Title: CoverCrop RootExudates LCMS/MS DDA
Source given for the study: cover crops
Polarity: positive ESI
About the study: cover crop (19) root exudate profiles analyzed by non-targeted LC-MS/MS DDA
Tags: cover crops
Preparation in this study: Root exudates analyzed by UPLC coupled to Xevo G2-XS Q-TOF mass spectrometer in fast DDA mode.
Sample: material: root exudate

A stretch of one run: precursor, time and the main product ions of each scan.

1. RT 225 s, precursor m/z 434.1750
Dominant (over 50%): m/z 252.1976
Major (15 to 50%): m/z 114.0609; 192.1601; 213.0461; 224.1389; 242.1478; 255.1820; 274.0089; 331.1297; 331.1433; 342.1382; 352.1437; 389.2473; 390.1855

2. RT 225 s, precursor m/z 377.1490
Dominant (over 50%): m/z 319.1726
Major (15 to 50%): m/z 127.0744; 149.0268; 173.0708; 204.9830; 296.1495; 305.1404; 305.1593; 315.1830; 320.1763
Minor (4 to 15%): m/z 233.1623; 255.0645; 260.0903; 377.1529

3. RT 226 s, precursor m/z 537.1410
Dominant (over 50%): m/z 457.2040
Minor (4 to 15%): m/z 458.2028; 458.2299; 477.2406

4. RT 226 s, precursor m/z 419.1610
Dominant (over 50%): m/z 273.1440; 340.2137; 340.2397; 384.2052; 402.2141
Major (15 to 50%): m/z 126.0527; 175.0090; 187.0999; 233.0954; 256.0582; 273.1309; 322.2022; 338.1552; 359.1766

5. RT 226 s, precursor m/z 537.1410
Dominant (over 50%): m/z 457.2019
Major (15 to 50%): m/z 458.2046
Minor (4 to 15%): m/z 141.0751; 403.1995; 432.0071; 437.2490; 457.2319; 458.2165; 477.2108; 520.2629; 521.8177; 537.1453

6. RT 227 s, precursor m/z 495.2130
Dominant (over 50%): m/z 398.1608; 495.2071
Major (15 to 50%): m/z 114.1002; 114.1298; 191.1198; 259.0755; 301.2085; 361.0957; 392.4304; 432.1525; 436.2191; 449.1590; 450.1699; 478.1862

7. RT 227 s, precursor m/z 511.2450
Dominant (over 50%): m/z 120.0854; 214.1501; 293.0904; 302.1347; 317.0830; 367.1459; 392.2156; 395.1450; 404.1255; 410.2310; 451.8942; 494.2038
Major (15 to 50%): m/z 279.0928; 431.0756

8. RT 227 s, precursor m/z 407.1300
Dominant (over 50%): m/z 99.0076; 157.0517; 215.0860; 308.1657
Major (15 to 50%): m/z 113.0667; 266.1984; 278.1381; 308.1552; 325.1133; 326.1554; 326.1677; 349.1824; 378.2639; 389.1831

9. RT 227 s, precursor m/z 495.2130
Dominant (over 50%): m/z 87.0473; 265.1191; 395.1345; 449.2717
Major (15 to 50%): m/z 178.1303; 193.0012; 215.0533; 271.0009; 289.1037; 329.0851; 331.1521; 368.2083; 422.2729; 478.1411

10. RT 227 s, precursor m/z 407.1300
Dominant (over 50%): m/z 215.0941; 326.1579; 390.2383
Major (15 to 50%): m/z 91.0557; 99.0102; 100.1122; 140.0485; 157.0465; 207.0655; 222.1609; 263.0970; 279.9747; 284.1322; 317.1489

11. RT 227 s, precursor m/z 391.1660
Dominant (over 50%): m/z 275.1097; 391.1682
Major (15 to 50%): m/z 127.0746; 174.1565; 207.0719; 208.0977; 216.1632; 217.1130; 255.1638; 262.1210; 304.0482; 309.1653; 333.1459; 334.1668

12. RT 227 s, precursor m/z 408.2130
Dominant (over 50%): m/z 122.1141; 128.0792; 163.0151; 241.0569; 262.1131; 327.0007; 360.2412; 365.1980; 365.2245; 391.1870
Major (15 to 50%): m/z 158.0576; 258.0208; 279.1184; 362.2080

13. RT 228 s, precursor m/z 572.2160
Dominant (over 50%): m/z 554.2225
Major (15 to 50%): m/z 374.1649; 392.1716; 555.2150; 555.2319
Minor (4 to 15%): m/z 239.1061; 244.1585; 244.1682; 262.1640; 299.1358; 329.7745; 554.2612; 555.2548; 572.2202

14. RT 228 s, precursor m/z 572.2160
Dominant (over 50%): m/z 554.2249
Major (15 to 50%): m/z 392.1683; 555.2164; 572.2080
Minor (4 to 15%): m/z 84.0661; 190.1243; 291.2253; 328.0131; 398.0692; 410.1951; 500.2289; 529.2318; 555.2399; 561.2679

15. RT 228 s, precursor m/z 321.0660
Dominant (over 50%): m/z 222.1508; 229.0844
Major (15 to 50%): m/z 55.0545; 96.0841; 107.0868; 124.1153; 165.0967; 167.0837; 239.1157; 240.1531; 240.1672
Minor (4 to 15%): m/z 109.0702; 133.1035; 180.1082

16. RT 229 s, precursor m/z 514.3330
Dominant (over 50%): m/z 100.1122
Major (15 to 50%): m/z 100.1191; 323.1466; 496.2217; 505.7467
Minor (4 to 15%): m/z 93.0687; 133.0849; 173.0852; 216.0697; 305.0883; 317.0849; 354.0419; 374.2305; 469.1753

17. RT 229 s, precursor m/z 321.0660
Dominant (over 50%): m/z 222.1520
Major (15 to 50%): m/z 96.0863; 194.1533; 222.1420; 229.0882; 240.1585; 240.1714
Minor (4 to 15%): m/z 85.0332; 96.0793; 110.0942; 121.1089; 137.1002; 156.1050; 167.0882

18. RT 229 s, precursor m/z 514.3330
Dominant (over 50%): m/z 100.1128
Minor (4 to 15%): m/z 89.0598; 101.1113; 111.0828; 133.0861; 151.1051; 283.1094; 284.9868; 385.1580; 405.1538; 414.1973; 469.1818; 496.1522; 496.2329

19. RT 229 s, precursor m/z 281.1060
Dominant (over 50%): m/z 123.0852; 149.0191; 149.0270; 162.1312; 165.0184; 236.1627; 246.1493
Major (15 to 50%): m/z 122.1095; 123.0497; 134.1008; 150.0313; 168.1398; 182.1191; 222.0936

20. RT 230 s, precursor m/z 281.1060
Dominant (over 50%): m/z 149.0268; 236.1673
Major (15 to 50%): m/z 86.0611; 94.0699; 149.0186; 162.1293; 165.0144; 165.0938; 181.1165; 205.1422; 214.0875; 236.0852; 240.1135; 281.1088

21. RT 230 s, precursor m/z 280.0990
Dominant (over 50%): m/z 202.0505
Major (15 to 50%): m/z 149.0235; 201.0494; 214.0874; 220.1358; 226.0816; 235.1401
Minor (4 to 15%): m/z 149.0343; 161.0696; 163.1197; 226.0935; 244.1153; 252.1033; 263.1241

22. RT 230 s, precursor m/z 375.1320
Dominant (over 50%): m/z 112.1136; 261.1314; 297.0985; 375.1331
Major (15 to 50%): m/z 154.0558; 170.0492; 191.1302; 200.0044; 258.1370; 261.1436; 277.1129; 294.1322; 316.1989; 330.1678

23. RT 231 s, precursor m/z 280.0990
Dominant (over 50%): m/z 149.0237; 201.0462; 202.0485; 226.0873; 280.0987
Major (15 to 50%): m/z 109.0631; 166.1296; 192.1495; 202.0591; 214.0869; 262.1247
Minor (4 to 15%): m/z 112.1196; 161.1015; 221.1192

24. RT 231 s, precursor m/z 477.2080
Dominant (over 50%): m/z 97.0315; 192.1684; 207.0753; 208.0285; 216.0750; 220.0527; 237.1070; 270.1415; 329.0756; 372.2769; 378.1190; 406.1234; 459.2148; 460.2057

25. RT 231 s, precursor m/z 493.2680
Dominant (over 50%): m/z 379.2727
Major (15 to 50%): m/z 108.0449; 121.0293; 126.0554
Minor (4 to 15%): m/z 121.0186; 207.0688; 269.1302; 273.1075; 328.1755; 369.1464; 373.1009; 396.1520; 407.1257; 450.7410

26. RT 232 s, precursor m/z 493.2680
Dominant (over 50%): m/z 379.2734
Major (15 to 50%): m/z 108.0442; 121.0227; 126.0563; 270.1141; 380.2659; 380.2919
Minor (4 to 15%): m/z 235.0790; 269.0400; 301.1009; 347.1703; 440.0931; 445.1897; 475.2399

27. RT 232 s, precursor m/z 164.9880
Dominant (over 50%): m/z 91.0184
Major (15 to 50%): m/z 119.0128; 147.0086
Minor (4 to 15%): m/z 62.0172; 63.0246; 98.0662; 107.0873; 109.0893; 115.0528; 119.0854; 119.0923; 120.0811; 121.0774; 148.0199

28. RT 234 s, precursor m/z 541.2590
Dominant (over 50%): m/z 220.1341; 233.2103; 278.1414; 312.0858; 317.0633; 394.1228; 399.6844; 406.2438; 448.2501; 461.1830; 470.3831; 498.2458; 524.2045; 536.2275

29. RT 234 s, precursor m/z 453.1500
Dominant (over 50%): m/z 59.0497; 149.0283; 152.1093; 218.0482; 260.0365; 281.1154; 305.0496; 308.1381; 332.1721; 340.1435; 379.1291; 417.1516; 436.1907; 436.3346

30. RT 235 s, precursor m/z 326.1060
Dominant (over 50%): m/z 244.0609
Major (15 to 50%): m/z 112.1156; 125.0770; 200.0672; 226.0509; 244.0735
Minor (4 to 15%): m/z 81.0743; 97.0747; 112.1216; 145.1060; 157.0847; 190.1744; 209.1184; 290.2570

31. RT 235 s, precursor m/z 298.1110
Dominant (over 50%): m/z 216.0702
Major (15 to 50%): m/z 200.0664; 200.0787; 201.0657; 216.0563
Minor (4 to 15%): m/z 98.0951; 112.1124; 114.0925; 121.0662; 137.1006; 160.0948; 212.0410; 217.0674; 274.0576

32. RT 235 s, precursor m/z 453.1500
Dominant (over 50%): m/z 112.1105; 152.0729; 165.0239; 167.0911; 206.0569; 224.0760; 243.1429; 274.0256; 353.0966; 367.8240; 393.1592; 410.2097; 436.2807; 437.1588

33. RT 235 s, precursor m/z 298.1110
Dominant (over 50%): m/z 216.0683
Major (15 to 50%): m/z 200.0711; 217.0691
Minor (4 to 15%): m/z 108.0553; 112.1143; 112.1272; 114.0919; 115.0565; 148.1265; 152.0338; 153.1044; 183.0238; 198.0582; 217.0912

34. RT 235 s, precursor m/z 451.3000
Dominant (over 50%): m/z 210.1490; 354.2445; 411.1655
Major (15 to 50%): m/z 98.1019; 111.0457; 207.0681; 207.1537; 208.1335; 209.1682; 211.1543; 227.1807; 261.1366; 337.2155; 360.9720

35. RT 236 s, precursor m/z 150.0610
Dominant (over 50%): m/z 107.0718; 108.0806
Major (15 to 50%): m/z 106.0691; 107.0789; 132.0810
Minor (4 to 15%): m/z 77.0370; 79.0525; 92.0515; 104.0501; 105.0673; 106.0597; 117.0562; 120.0790; 148.0800

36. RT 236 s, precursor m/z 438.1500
Dominant (over 50%): m/z 149.0303; 207.0639
Major (15 to 50%): m/z 149.0186; 221.1843; 235.0944; 240.0724; 253.0865; 277.0992; 288.2157; 288.2337; 322.1327; 376.2683; 378.1541; 421.0951

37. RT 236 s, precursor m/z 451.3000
Dominant (over 50%): m/z 210.1488; 337.2114
Major (15 to 50%): m/z 98.1010; 110.0680; 210.1626; 227.1724; 228.1785; 232.1683; 253.1026; 273.1079; 302.0932; 338.2163; 393.1595; 407.1443

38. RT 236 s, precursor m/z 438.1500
Dominant (over 50%): m/z 149.0240; 207.0674; 244.1961
Major (15 to 50%): m/z 114.0905; 115.0800; 150.0355; 194.0884; 208.0632; 211.0806; 220.0993; 229.0972; 298.0979; 394.1301; 421.2877

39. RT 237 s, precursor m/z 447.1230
Dominant (over 50%): m/z 179.0341; 215.0550; 343.1031
Major (15 to 50%): m/z 157.0506; 273.0951
Minor (4 to 15%): m/z 180.0346; 216.1283; 255.0846; 344.1119

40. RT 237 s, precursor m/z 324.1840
Dominant (over 50%): m/z 242.1395
Major (15 to 50%): m/z 95.0849; 111.0854; 112.1160; 119.0878; 126.0963; 132.0911; 159.1243; 196.0857; 206.1227; 224.1226; 224.1384; 238.1190; 242.0805

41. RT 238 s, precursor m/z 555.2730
Dominant (over 50%): m/z 226.1471; 227.1794; 244.1496; 244.1607; 262.1633; 510.1918; 537.2126
Major (15 to 50%): m/z 229.1621; 330.0425; 339.1182; 342.2497; 343.7190; 357.2017; 538.2208

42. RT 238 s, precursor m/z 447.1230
Dominant (over 50%): m/z 179.0325; 215.0540; 343.1019
Major (15 to 50%): m/z 157.0500; 273.0947
Minor (4 to 15%): m/z 99.0085; 157.0611; 255.0840; 256.1137; 299.1531; 344.1038

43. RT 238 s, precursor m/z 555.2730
Dominant (over 50%): m/z 244.1602; 537.2112
Major (15 to 50%): m/z 149.0271; 167.0727; 226.1452; 297.1678; 308.0946; 312.1416; 318.1850; 328.1135; 363.1121; 389.1346; 463.2375; 510.1848

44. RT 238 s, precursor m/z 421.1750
Dominant (over 50%): m/z 149.0237; 207.0673; 349.1855; 363.1974
Major (15 to 50%): m/z 150.0588; 167.0384; 171.9773; 182.0485; 213.1330; 349.2001; 363.2182; 364.2052; 376.2331; 395.2153

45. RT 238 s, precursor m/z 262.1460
Dominant (over 50%): m/z 120.0837
Major (15 to 50%): m/z 106.0425; 180.0966; 180.1086; 181.0998
Minor (4 to 15%): m/z 94.0744; 105.0725; 121.0896; 162.0950; 164.1122; 174.0526; 218.1218; 244.1841; 245.1787

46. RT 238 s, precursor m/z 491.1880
Dominant (over 50%): m/z 491.1938
Major (15 to 50%): m/z 278.0703
Minor (4 to 15%): m/z 133.0883; 144.1059; 178.1263; 179.0894; 234.1380; 261.1358; 311.0408; 328.0504; 360.9333; 420.1446; 447.2402; 473.1762

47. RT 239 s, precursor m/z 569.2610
Dominant (over 50%): m/z 183.1513; 219.1552; 349.1938; 360.1888; 435.0171; 447.1405; 447.2344; 489.2152; 551.2634; 552.2252; 553.3634
Major (15 to 50%): m/z 113.1199; 210.0116; 458.1511

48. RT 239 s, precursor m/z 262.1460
Dominant (over 50%): m/z 120.0811; 180.1010
Major (15 to 50%): m/z 120.0905; 138.0912; 161.0781
Minor (4 to 15%): m/z 82.0725; 105.0280; 134.0658; 149.0311; 160.0755; 175.0836; 183.0889; 202.1542; 204.1409

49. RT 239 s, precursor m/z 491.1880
Dominant (over 50%): m/z 168.0828; 267.1572; 286.1390; 474.2180
Major (15 to 50%): m/z 134.0849; 177.1161; 190.1354; 261.1198; 269.1014; 293.1092; 297.0598; 323.1908; 392.1832; 393.1943

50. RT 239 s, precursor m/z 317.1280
Dominant (over 50%): m/z 236.1240; 236.1348; 317.1273
Major (15 to 50%): m/z 84.9624; 112.1103; 129.0564; 159.0459; 172.0871; 187.0916; 217.0697; 235.1598; 235.1895; 252.1007; 271.1534

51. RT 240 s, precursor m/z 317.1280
Dominant (over 50%): m/z 236.1301; 271.1462
Major (15 to 50%): m/z 81.0724; 112.0804; 137.1051; 165.0724; 175.1185; 176.1033; 193.0654; 220.9570; 236.1427; 237.0526; 273.2020; 299.2153

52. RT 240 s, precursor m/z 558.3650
Dominant (over 50%): m/z 100.1112
Major (15 to 50%): m/z 83.0877; 100.1186; 133.0885; 269.1229
Minor (4 to 15%): m/z 101.1196; 177.1105; 206.0513; 305.0478; 411.3223; 427.1350; 453.2515; 497.2209; 497.2416

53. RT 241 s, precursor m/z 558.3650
Dominant (over 50%): m/z 100.1142
Minor (4 to 15%): m/z 83.0919; 101.1153; 133.0836; 254.1203; 277.1462; 317.0708; 355.1488; 361.1168; 382.1716; 433.2348; 459.3031; 491.1148; 540.2479

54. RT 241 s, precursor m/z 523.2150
Dominant (over 50%): m/z 113.0161; 149.0298; 166.1364; 207.0801; 249.1455; 286.1264; 293.0972; 306.1864; 307.0847; 344.1597; 349.1835; 423.2807; 434.2114
Major (15 to 50%): m/z 373.1590

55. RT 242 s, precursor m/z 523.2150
Dominant (over 50%): m/z 207.0617; 332.1240; 350.2711; 419.1926; 465.1921; 478.8416; 506.1875
Major (15 to 50%): m/z 133.0943; 235.0975; 267.0730; 274.1147; 314.2481; 380.1445; 420.9720

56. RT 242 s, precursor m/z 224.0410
Dominant (over 50%): m/z 165.0201; 180.0834
Major (15 to 50%): m/z 108.1072; 147.0082; 165.0261; 167.0697; 168.0836; 178.0665; 181.0906; 196.0810
Minor (4 to 15%): m/z 97.9439; 97.9705; 123.0698; 130.0704

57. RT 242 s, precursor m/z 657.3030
Dominant (over 50%): m/z 344.8121; 444.1578; 556.2787; 636.1114; 640.2068
Major (15 to 50%): m/z 212.1321; 297.1827; 333.1831; 353.1920; 371.0939; 540.2470; 556.8416; 559.3171; 608.7136

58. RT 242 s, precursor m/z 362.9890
Dominant (over 50%): m/z 114.0913; 175.1136; 191.0947; 207.0667; 219.1273; 252.1489; 253.0892; 259.2104; 264.0750; 286.1575; 322.1218; 323.1434; 346.0811; 349.2138

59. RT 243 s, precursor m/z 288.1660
Dominant (over 50%): m/z 188.1080
Major (15 to 50%): m/z 206.1211
Minor (4 to 15%): m/z 83.0815; 95.0935; 105.0780; 112.1119; 131.0856; 133.1072; 144.0849; 156.0864; 160.1118; 189.1104; 206.0809; 214.1275

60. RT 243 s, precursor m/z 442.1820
Dominant (over 50%): m/z 181.0490; 208.1363; 406.1881
Major (15 to 50%): m/z 110.0953; 126.0511; 126.0571; 161.0693; 181.0606; 226.1460; 320.1206; 332.1874; 424.1991; 424.2129
Minor (4 to 15%): m/z 190.1205

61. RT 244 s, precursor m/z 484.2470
Dominant (over 50%): m/z 210.1495; 341.2400; 341.2546; 358.2709
Major (15 to 50%): m/z 114.0909; 227.1142; 227.1827; 244.1971; 337.2096; 354.2481; 378.2919; 467.3207; 468.3067; 468.3215

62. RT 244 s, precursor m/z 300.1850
Dominant (over 50%): m/z 158.1181
Major (15 to 50%): m/z 140.1073; 158.1273; 165.0761; 240.1947
Minor (4 to 15%): m/z 95.0859; 99.0358; 139.0461; 141.0817; 162.0507; 178.0787; 182.1169; 210.0920; 241.2006

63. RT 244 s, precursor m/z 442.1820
Dominant (over 50%): m/z 181.0494; 208.1353; 424.1986
Major (15 to 50%): m/z 108.0439; 110.0954; 126.0534; 126.0618; 181.0591; 209.1331; 245.1616; 385.1474; 406.1836; 425.1437
Minor (4 to 15%): m/z 425.2310

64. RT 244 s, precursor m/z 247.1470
Dominant (over 50%): m/z 165.1031
Minor (4 to 15%): m/z 160.1115; 166.0838; 166.0940; 166.1061

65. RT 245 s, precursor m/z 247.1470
Dominant (over 50%): m/z 165.1026
Major (15 to 50%): m/z 160.1120; 162.1285; 166.0886; 174.1273
Minor (4 to 15%): m/z 161.1202; 166.1042; 174.1383; 188.1444; 204.1040

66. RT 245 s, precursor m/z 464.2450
Dominant (over 50%): m/z 446.2638; 447.2703
Major (15 to 50%): m/z 116.1057; 148.1259; 166.0984; 215.1088; 225.0733; 255.1644; 306.1794; 319.1771; 332.1187; 406.2577; 406.2756; 446.2899

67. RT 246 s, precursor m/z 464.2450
Dominant (over 50%): m/z 298.1400; 446.2695
Major (15 to 50%): m/z 112.0799; 112.1168; 246.1552; 273.0407; 301.0033; 316.1794; 326.1361; 337.1683; 369.2171; 446.1973; 446.2479; 447.1113

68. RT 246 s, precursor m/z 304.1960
Dominant (over 50%): m/z 222.1508
Major (15 to 50%): m/z 146.0972; 162.1288; 223.1434
Minor (4 to 15%): m/z 122.0292; 146.1059; 147.1081; 160.1140; 162.1349; 164.0821; 204.1420; 205.0686; 205.1026; 304.1976

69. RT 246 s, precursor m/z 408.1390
Dominant (over 50%): m/z 149.0234; 207.0658
Major (15 to 50%): m/z 137.0664; 364.1439
Minor (4 to 15%): m/z 102.0555; 112.1199; 204.1004; 206.1274; 208.0673; 254.1922; 260.1053; 326.1453; 372.2101; 390.2067

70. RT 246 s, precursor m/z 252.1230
Dominant (over 50%): m/z 127.0730
Major (15 to 50%): m/z 153.0557
Minor (4 to 15%): m/z 68.0268; 85.0528; 128.0764; 134.1008; 135.0493; 144.0871; 148.0786; 148.0860; 150.0299; 152.1069; 153.0457; 180.1384

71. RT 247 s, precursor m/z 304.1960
Dominant (over 50%): m/z 222.1518
Major (15 to 50%): m/z 146.0975; 160.1109; 162.1265; 223.1068; 223.1573
Minor (4 to 15%): m/z 91.0583; 162.1366; 176.1070; 204.1340; 207.1535; 222.1104; 223.1434; 260.1386

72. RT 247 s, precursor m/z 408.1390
Dominant (over 50%): m/z 149.0250; 207.0665
Major (15 to 50%): m/z 208.0744; 390.2193
Minor (4 to 15%): m/z 96.0869; 127.0752; 144.1044; 155.0861; 208.1330; 267.1767; 277.1136; 336.1246; 390.1888; 391.2209

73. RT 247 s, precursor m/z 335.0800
Dominant (over 50%): m/z 215.0542
Major (15 to 50%): m/z 112.1159; 121.0503; 149.0961; 159.0916; 175.1564; 215.0652
Minor (4 to 15%): m/z 96.0268; 103.0540; 117.0708; 179.0396; 216.0574; 236.0942; 291.1152

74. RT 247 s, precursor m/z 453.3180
Dominant (over 50%): m/z 435.3357
Major (15 to 50%): m/z 322.2513; 436.3367
Minor (4 to 15%): m/z 114.1008; 209.1637; 228.1599; 323.2559; 340.2636; 436.3575

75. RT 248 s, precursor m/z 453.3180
Dominant (over 50%): m/z 435.3332
Major (15 to 50%): m/z 209.1663; 322.2503; 436.3455
Minor (4 to 15%): m/z 114.0941; 226.1927; 227.1810; 228.1573; 321.2693; 323.2546; 340.2557; 436.3289

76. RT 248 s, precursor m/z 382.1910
Dominant (over 50%): m/z 244.1554
Major (15 to 50%): m/z 112.1128; 149.0238; 175.1245; 364.2232; 364.2460
Minor (4 to 15%): m/z 121.0711; 144.0630; 226.1372; 283.1192; 301.1255; 301.1365; 341.1050; 364.2082

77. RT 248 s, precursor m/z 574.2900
Dominant (over 50%): m/z 103.0395; 133.0818; 137.0592; 155.0794; 179.8007; 267.0667; 305.1574; 468.2540; 516.0972; 547.2419; 556.3337
Major (15 to 50%): m/z 292.1316; 451.2237; 529.1981

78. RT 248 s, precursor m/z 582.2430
Dominant (over 50%): m/z 112.1128; 170.1463; 207.0721; 214.1552; 278.1436; 321.0798; 343.1400; 362.0654; 412.1856; 451.7318; 511.2380; 523.2952; 524.3017; 537.2424

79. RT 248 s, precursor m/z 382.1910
Dominant (over 50%): m/z 244.1569
Major (15 to 50%): m/z 79.0560; 112.1187; 121.0649; 149.0305; 226.1427; 364.2129; 382.1967
Minor (4 to 15%): m/z 108.0879; 137.0929; 182.1136; 206.2005; 207.0650; 253.0584

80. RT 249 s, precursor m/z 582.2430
Dominant (over 50%): m/z 387.0938; 476.9786; 565.2952
Major (15 to 50%): m/z 103.0329; 278.1557; 311.1234; 323.0847; 463.2145; 484.2277; 535.1671; 564.0644; 564.2053; 565.1590; 574.7510

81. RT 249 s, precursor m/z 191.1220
Dominant (over 50%): m/z 82.0658; 131.0497
Major (15 to 50%): m/z 91.0514; 105.0700; 109.0782; 110.0995; 115.0573; 117.0762; 132.0878
Minor (4 to 15%): m/z 80.0562; 91.0583; 103.0548; 117.0673; 127.0577

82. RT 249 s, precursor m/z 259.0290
Dominant (over 50%): m/z 129.0692
Major (15 to 50%): m/z 91.0560; 105.0781; 121.0910; 127.0531; 129.0776; 155.0461; 155.0562; 159.0519; 160.0463; 172.0868; 177.0802; 178.0865; 190.0149

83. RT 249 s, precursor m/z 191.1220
Dominant (over 50%): m/z 82.0667
Major (15 to 50%): m/z 82.0758; 91.0554; 107.0757; 109.0747; 110.0949; 115.0563; 121.0741; 127.0553; 131.0537; 131.0733; 135.0793; 136.0856; 158.0708

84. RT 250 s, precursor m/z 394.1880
Dominant (over 50%): m/z 112.1120; 149.0275; 255.0689; 349.1441
Major (15 to 50%): m/z 111.0465; 201.0893; 207.0663; 247.0774; 251.1350; 279.1455; 312.1270; 376.2512; 377.1596; 377.2006

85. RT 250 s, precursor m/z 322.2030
Dominant (over 50%): m/z 222.1490
Major (15 to 50%): m/z 124.1110; 124.1197; 194.1562; 240.1625
Minor (4 to 15%): m/z 96.0828; 112.1119; 125.1183; 159.0087; 159.0175; 165.0959; 178.0738; 211.1325; 223.1537

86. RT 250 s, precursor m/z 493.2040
Dominant (over 50%): m/z 380.2490; 380.2624
Major (15 to 50%): m/z 111.0876; 112.1109; 182.0410; 208.1631; 212.1251; 228.1508; 292.1356; 306.9091; 350.2196; 393.2183; 393.2332; 435.2224

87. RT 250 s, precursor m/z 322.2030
Dominant (over 50%): m/z 222.1486; 240.1653
Major (15 to 50%): m/z 96.0822; 112.1130; 124.1102; 124.1183; 125.1199; 194.1537; 223.1569
Minor (4 to 15%): m/z 137.1016; 159.0117; 262.1856; 304.1664; 322.2000

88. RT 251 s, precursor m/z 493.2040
Dominant (over 50%): m/z 380.2501
Major (15 to 50%): m/z 101.0630; 279.0386; 432.2122
Minor (4 to 15%): m/z 114.0923; 266.1150; 278.1219; 298.1354; 328.1145; 357.2014; 393.2941; 394.1344; 413.0063; 475.3110

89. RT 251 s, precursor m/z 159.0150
Dominant (over 50%): m/z 77.0393; 103.0608; 105.0334
Major (15 to 50%): m/z 103.0488; 103.0540; 115.0559; 128.0596; 131.0490
Minor (4 to 15%): m/z 91.0551; 92.0549; 102.0448; 105.0700; 116.0628; 119.0876

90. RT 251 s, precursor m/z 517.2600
Dominant (over 50%): m/z 89.0603; 103.0398; 133.0820; 133.0898; 419.1960
Major (15 to 50%): m/z 227.0540; 233.1170; 261.9929; 268.2020; 369.1695; 371.1487; 400.1368; 482.2212; 500.2520

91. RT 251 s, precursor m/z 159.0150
Dominant (over 50%): m/z 77.0390; 103.0543; 105.0355
Major (15 to 50%): m/z 104.0544; 115.0590; 128.0709; 144.0568
Minor (4 to 15%): m/z 105.0779; 115.0520; 116.0606; 127.0608; 129.0629; 129.0721; 144.0815
